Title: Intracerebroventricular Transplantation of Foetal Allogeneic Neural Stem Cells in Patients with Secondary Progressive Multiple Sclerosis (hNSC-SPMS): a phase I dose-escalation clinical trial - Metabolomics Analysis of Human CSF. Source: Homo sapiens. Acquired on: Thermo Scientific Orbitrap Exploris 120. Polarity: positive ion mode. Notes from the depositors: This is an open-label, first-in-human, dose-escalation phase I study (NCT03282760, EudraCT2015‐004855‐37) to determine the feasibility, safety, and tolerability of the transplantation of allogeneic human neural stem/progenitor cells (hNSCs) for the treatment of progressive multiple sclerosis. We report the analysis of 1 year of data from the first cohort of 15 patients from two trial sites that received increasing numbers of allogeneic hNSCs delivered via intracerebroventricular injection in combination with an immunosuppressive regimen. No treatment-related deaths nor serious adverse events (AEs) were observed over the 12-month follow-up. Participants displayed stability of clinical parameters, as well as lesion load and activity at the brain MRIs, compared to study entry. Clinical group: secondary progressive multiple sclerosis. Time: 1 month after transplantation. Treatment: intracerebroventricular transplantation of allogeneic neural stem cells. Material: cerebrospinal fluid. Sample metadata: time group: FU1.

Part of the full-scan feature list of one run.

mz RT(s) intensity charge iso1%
95.061 160 1.0e5 - -
171.149 160 6.6e4 - -
127.087 160 5.9e4 - -
125.071 160 5.7e4 - -
165.113 160 5.5e4 - -
363.310 160 4.7e4 - -
84.081 160 4.5e4 - -
82.053 160 4.2e4 - -
101.108 160 4.1e4 - -
713.107 161 5.8e5 1 56
531.274 161 3.9e5 1 30
576.332 161 3.0e5 1 38
708.152 161 2.1e5 - -
605.424 161 1.3e5 - -
569.230 161 1.3e5 - -
710.149 161 8.0e4 - -
391.176 161 6.1e4 - -
747.152 161 4.2e4 - -
110.522 161 3.9e4 - -
545.080 161 5.6e5 1 44
427.303 161 5.0e5 1 28
118.086 161 2.3e5 - -
690.141 161 1.5e5 1 71
655.104 161 1.4e5 1 53
540.124 161 8.1e4 - -
561.398 161 2.2e5 - -
340.357 161 1.9e5 1 24
920.151 161 1.2e5 1 50
691.314 161 1.2e5 1 40
785.066 161 1.1e5 1 61
717.079 161 1.1e5 1 55
789.118 161 5.2e4 1 66
427.246 161 4.7e5 1 27
135.003 161 3.9e5 - -
917.153 161 3.3e5 - -
773.074 161 2.3e5 1 59
561.111 161 2.1e5 1 41
314.113 161 1.2e5 - -
335.096 161 6.8e4 - -
115.073 161 6.2e4 - -
91.980 161 4.6e4 - -
936.165 161 4.6e4 1 95
935.165 161 4.3e4 - -
283.048 161 4.1e4 - -
697.076 161 4.0e4 - -
322.078 162 4.2e5 - -
281.051 162 3.8e5 - -
835.124 162 2.9e5 1 74
316.092 162 2.8e5 - -
366.373 162 2.4e5 1 23
317.090 162 2.0e5 - -
300.061 162 1.9e5 - -
397.293 162 1.5e5 - -
337.129 162 1.4e5 - -
264.090 162 9.6e4 - -
338.109 162 8.1e4 - -
323.077 162 7.5e4 - -
857.106 162 6.2e4 1 61
282.051 162 5.2e4 - -
324.074 162 5.1e4 - -
768.118 162 4.4e4 1 45
207.033 162 3.7e4 - -
341.266 162 6.2e5 1 21
111.020 162 1.8e5 - -
499.128 162 1.7e5 1 38
745.154 162 9.0e4 1 69
213.142 162 7.2e4 - -
373.081 162 6.1e4 - -
540.890 162 4.1e5 - -
918.154 162 2.6e5 1 87
174.128 162 1.4e5 - -
521.118 162 1.3e5 1 46
676.865 162 1.0e5 - -
556.860 162 9.1e4 - -
703.867 162 6.0e4 - -
430.389 162 5.1e4 - -
110.522 162 4.6e4 - -
877.160 162 4.1e4 - -
570.171 163 4.3e5 1 40
505.087 163 1.6e5 1 37
913.198 163 1.6e5 - -
468.390 163 1.2e5 - -
638.127 163 1.2e5 - -
915.196 163 8.1e4 1 43
724.144 163 5.3e4 - -
523.098 163 4.7e4 - -
598.203 163 5.1e4 - -
429.319 163 7.1e5 1 28
403.128 163 1.8e5 - -
420.154 163 1.1e5 - -
717.079 163 8.1e4 1 60
787.064 163 3.9e4 - -
763.084 163 7.1e5 1 57
655.104 163 2.1e5 1 57
690.141 163 1.5e5 1 60
695.097 163 1.4e5 1 54
785.066 163 9.3e4 - -
673.115 163 4.2e4 - -
921.041 163 3.9e4 1 75
83.060 164 1.9e5 - -
380.337 164 1.1e5 - -
429.261 164 1.0e5 - -
597.202 164 7.3e4 - -
163.098 164 5.8e4 - -
397.293 164 1.6e5 - -
603.158 164 6.1e4 - -
179.093 164 4.6e4 - -
621.078 164 2.2e5 1 42
336.311 164 1.2e5 - -
319.284 164 6.8e4 - -
110.522 164 4.1e4 - -
247.167 165 3.4e5 - -
495.291 165 1.5e5 - -
387.311 165 1.0e5 - -
723.143 165 7.5e4 - -
422.348 165 5.4e4 - -
113.071 165 5.5e5 - -
124.087 165 4.2e5 - -
83.060 165 3.1e5 - -
85.076 165 2.7e5 - -
170.096 165 8.8e4 - -
507.095 165 6.7e4 1 48
304.300 165 6.7e4 - -
707.492 165 4.5e4 - -
145.979 165 4.0e4 - -
725.142 165 6.1e4 1 57
880.827 165 5.2e4 - -
472.902 166 2.6e5 - -
845.113 166 1.9e5 1 80
840.158 166 7.9e4 - -
376.319 166 4.8e4 - -
785.147 166 2.7e5 1 80
663.466 166 1.2e5 1 43
658.511 166 8.4e4 1 39
780.191 166 6.5e4 - -
649.146 166 4.4e4 - -
83.060 166 2.5e5 - -
871.181 166 1.7e5 1 86
881.262 166 9.8e4 1 62
87.092 166 8.6e4 - -
873.158 166 7.9e4 1 82
101.071 166 6.6e4 - -
636.149 166 6.4e4 1 30
616.123 166 5.6e4 1 40
776.233 166 4.5e4 - -
689.065 166 4.4e4 - -
619.440 167 2.7e5 - -
427.246 167 2.3e5 1 22
703.214 167 2.3e5 - -
614.484 167 1.5e5 1 35
880.262 167 8.2e4 - -
878.284 167 5.0e4 1 73
794.207 167 4.4e4 - -
795.207 167 3.8e4 - -
447.185 167 1.5e5 1 25
841.157 167 6.1e4 1 84
716.230 167 5.2e4 - -
717.230 167 3.9e4 - -
109.522 167 3.9e4 - -
629.098 167 3.9e5 1 45
565.082 167 3.3e5 1 46
817.193 167 2.2e5 1 70
583.093 167 2.2e5 1 38
570.458 167 1.8e5 1 32
561.111 167 1.4e5 1 43
799.163 167 1.3e5 1 61
847.112 167 1.3e5 1 45
721.185 167 7.8e4 - -
879.165 167 6.0e4 - -
467.174 167 5.2e4 - -
575.413 167 6.5e5 - -
540.124 167 4.2e5 1 45
523.098 167 3.4e5 1 42
469.314 167 3.3e5 1 23
651.080 167 9.1e4 1 40
880.166 167 5.9e4 1 80
927.172 167 5.6e4 - -
613.067 168 1.9e5 1 43
697.076 168 1.3e5 1 68
420.885 168 2.4e5 - -
488.873 168 1.6e5 - -
474.940 168 1.1e5 - -
620.443 168 1.1e5 1 26
947.156 168 6.4e4 1 94
542.928 168 5.9e4 - -
132.003 168 5.8e4 - -
490.869 168 5.1e4 - -
326.877 168 4.9e4 - -
286.907 168 3.9e4 - -
429.089 168 6.7e5 1 34
401.075 168 5.6e5 1 23
415.037 168 5.6e5 1 26
135.003 168 5.4e5 - -
391.091 168 5.0e5 1 21
270.978 168 4.6e5 - -
467.124 168 3.4e5 1 33
447.100 168 3.3e5 1 24
73.047 168 2.7e5 - -
352.898 168 2.6e5 - -
553.101 168 2.4e5 1 32
218.920 168 2.3e5 - -
80.948 168 1.8e5 - -
359.028 168 1.4e5 - -
448.117 168 1.2e5 - -
382.045 168 1.1e5 - -
535.171 168 1.0e5 1 44
242.925 168 1.0e5 - -
284.910 168 9.2e4 - -
406.953 168 9.0e4 - -
422.882 168 9.0e4 - -
256.962 168 7.3e4 - -
354.895 168 6.4e4 - -
243.942 168 6.1e4 - -
141.959 168 6.1e4 - -
326.967 168 6.0e4 - -
338.965 168 6.0e4 - -
300.055 168 5.7e4 2 47
374.303 168 5.5e4 - -
132.987 168 5.5e4 - -
427.221 168 5.4e4 - -
120.987 168 5.0e4 - -
504.158 168 4.9e4 1 39
147.064 168 4.8e4 - -
162.907 168 4.5e4 - -
107.967 168 4.4e4 - -
171.943 168 4.4e4 - -
635.880 168 4.4e4 - -
491.162 168 4.2e4 - -
136.048 168 3.9e4 - -
268.962 168 3.7e4 - -
378.900 168 3.7e4 - -
473.115 168 3.9e5 1 30
414.107 168 7.7e4 - -
82.945 168 6.8e4 - -
503.162 168 5.8e4 - -
373.081 168 5.6e4 - -
493.203 168 4.9e4 - -
576.417 169 2.0e5 1 22
878.190 169 1.8e5 - -
925.173 169 9.9e4 1 81
928.172 169 4.6e4 - -
763.084 169 3.1e5 1 55
711.128 169 1.6e5 1 54
717.079 169 9.7e4 - -
570.458 169 8.9e4 - -
695.097 169 7.2e4 - -
725.144 169 6.0e4 1 44
312.326 169 2.0e5 1 21
702.214 169 2.0e5 - -
526.432 169 1.9e5 1 38
505.087 169 1.3e5 1 49
439.383 169 7.7e4 - -
483.409 169 7.1e4 - -
437.194 169 5.9e4 - -
785.147 170 4.0e5 1 78
239.237 170 1.9e5 - -
404.236 170 1.5e5 - -
713.107 170 1.2e5 1 58
636.130 170 1.0e5 - -
709.148 170 1.0e5 1 39
567.892 170 7.8e4 1 44
225.043 170 7.6e4 - -
451.340 170 6.9e4 - -
685.436 170 5.6e4 - -
361.222 170 4.8e4 - -
359.316 170 4.3e4 - -
624.848 170 9.0e4 - -
771.855 170 5.1e4 - -
174.029 170 4.0e4 - -
789.144 170 3.7e4 - -
360.324 170 3.4e5 1 29
353.266 170 1.2e5 - -
234.132 170 8.6e4 - -
697.659 170 7.2e4 1 52
841.062 170 6.6e4 - -
358.244 170 4.1e4 - -
425.288 170 4.2e5 1 30
482.405 170 2.5e5 - -
768.118 170 7.7e4 - -
721.185 171 3.6e5 1 64
675.677 171 3.5e5 1 37
438.379 171 3.3e5 - -
878.285 171 2.5e5 1 85
321.315 171 2.5e5 - -
635.130 171 2.5e5 - -
727.123 171 1.9e5 1 58
717.230 171 1.6e5 - -
637.128 171 1.0e5 - -
158.096 171 9.9e4 - -
350.327 171 8.6e4 - -
377.326 171 8.2e4 - -
769.117 171 7.3e4 - -
841.181 171 5.8e4 1 43
303.304 171 4.3e4 - -
247.167 171 3.1e5 - -
394.353 171 2.6e5 - -
593.159 171 2.0e5 - -
873.180 171 1.6e5 1 37
905.080 171 1.2e5 - -
445.341 171 1.1e5 - -
819.213 171 1.3e5 - -
300.061 172 1.3e5 - -
357.067 172 5.8e5 - -
566.124 172 4.7e5 - -
147.064 172 2.1e5 - -
225.043 172 1.7e5 - -
224.063 172 7.1e5 - -
447.117 172 4.2e5 - -
298.082 172 3.7e5 - -
617.091 172 3.2e5 - -
568.192 172 2.9e5 - -
546.105 172 2.7e5 - -
301.058 172 1.6e5 - -
545.109 173 6.8e5 - -
578.106 173 2.9e5 - -
191.071 173 2.2e5 - -
139.908 173 2.2e5 - -
150.044 173 2.0e5 - -
151.042 173 1.8e5 - -
543.102 173 6.1e5 - -
322.078 173 4.1e5 - -
73.046 173 2.7e5 - -
375.095 173 6.9e5 - -
356.069 173 6.8e5 - -
577.103 173 4.6e5 - -
308.026 173 3.5e5 - -
487.360 173 2.2e5 - -
446.120 173 6.7e5 - -
540.125 173 5.1e5 1 27
315.093 173 4.6e5 - -
871.181 173 3.6e5 1 70
465.128 173 3.3e5 - -
523.097 173 2.9e5 - -
389.112 173 2.4e5 - -
80.050 174 5.8e5 - -
708.170 174 2.7e5 - -
174.128 174 1.9e5 - -
429.089 174 1.4e5 - -
451.340 174 4.1e5 - -
727.123 174 3.1e5 1 64
845.114 174 5.8e5 1 71
593.158 174 1.8e5 - -
556.860 174 1.3e5 - -
913.101 174 4.6e4 - -
838.839 174 2.5e5 1 14
284.910 174 4.9e4 - -
505.087 174 4.6e4 - -
634.876 175 5.3e5 1 12
770.851 175 3.4e5 - -
358.244 175 2.1e5 1 12
352.898 175 1.4e5 - -
218.920 175 1.1e5 - -
692.835 175 1.0e5 - -
228.956 175 6.9e4 - -
67.042 175 6.9e4 - -
760.822 175 6.1e4 - -
223.988 175 3.7e4 - -
421.254 175 4.1e5 1 21
683.544 175 4.1e5 1 41
239.237 175 2.5e5 - -
489.241 175 4.7e4 - -
254.645 175 4.6e4 - -
113.071 175 6.8e5 - -
83.060 175 5.3e5 - -
216.923 175 3.1e5 - -
234.132 175 1.6e5 - -
420.885 175 1.6e5 - -
488.873 175 1.4e5 - -
624.847 175 8.7e4 - -
771.440 175 6.0e4 - -
108.068 175 5.5e4 - -
82.053 175 5.1e4 - -
138.066 175 4.1e4 - -
358.745 176 7.8e4 2 33
849.111 176 7.4e4 1 40
727.123 176 3.4e5 1 50
140.068 176 2.7e5 - -
558.170 176 1.5e5 - -
447.100 176 1.2e5 1 35
651.125 176 8.8e4 1 61
357.067 176 7.6e4 - -
789.121 176 4.0e4 - -
669.156 176 3.6e5 1 55
635.130 176 3.1e5 1 46
917.153 176 2.5e5 1 81
355.282 176 2.4e5 1 24
731.131 176 2.1e5 1 57
780.192 176 1.1e5 - -
726.123 176 8.2e4 - -
116.144 176 6.6e4 - -
906.081 176 5.8e4 - -
630.175 176 5.0e4 - -
300.061 176 4.4e4 - -
359.029 176 4.0e4 - -
732.225 177 2.1e5 1 57
877.189 177 2.1e5 1 82
725.123 177 1.1e5 - -
923.194 177 5.0e4 1 90
730.210 177 4.1e4 - -
587.127 177 4.0e4 - -
